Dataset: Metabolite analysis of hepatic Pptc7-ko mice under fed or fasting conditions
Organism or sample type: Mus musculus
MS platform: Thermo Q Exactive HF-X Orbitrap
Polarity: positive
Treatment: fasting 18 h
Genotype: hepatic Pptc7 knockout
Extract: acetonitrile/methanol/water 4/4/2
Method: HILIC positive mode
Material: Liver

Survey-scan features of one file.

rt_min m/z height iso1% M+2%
0.03 136.0618 1.0e7 6 -
0.04 114.0665 4.1e6 - -
0.30 107.9672 3.5e6 - -
0.31 685.4355 3.7e6 - -
0.31 124.0871 3.2e6 - -
0.37 105.0427 6.1e6 - -
0.45 698.4992 2.9e7 47 12
0.45 663.4538 2.5e7 47 12
0.45 681.4726 1.4e7 44 -
0.46 670.4679 6.0e7 45 11
0.46 653.4414 3.6e7 46 10
0.46 675.4232 1.0e7 41 -
0.46 691.3972 6.4e6 - -
0.46 519.3682 5.8e6 - -
0.47 232.1189 3.9e7 11 8
0.47 531.2744 2.8e7 35 -
0.47 637.3054 2.2e7 - -
0.47 654.3321 1.3e7 - -
0.47 471.1052 7.7e6 23 60
0.47 248.1137 6.5e6 - -
0.47 144.9822 3.4e6 - -
0.48 367.1509 6.0e7 20 -
0.48 216.1417 4.4e7 12 -
0.48 392.2542 1.1e7 - -
0.48 297.1961 1.0e7 - -
0.48 351.1737 9.4e6 - -
0.48 345.2204 8.2e6 - -
0.48 264.0908 7.3e6 10 -
0.48 435.2177 7.1e6 - -
0.48 606.4758 4.4e6 - -
0.48 433.1770 3.7e6 - -
0.48 336.3112 3.5e6 - -
0.48 421.3170 2.3e7 26 -
0.48 407.3015 2.2e7 26 -
0.48 434.3123 1.4e7 - -
0.48 489.3181 7.6e6 23 -
0.48 374.4798 7.2e6 - -
0.48 239.1178 6.1e6 - -
0.48 291.1934 4.8e6 - -
0.48 463.3275 4.3e6 - -
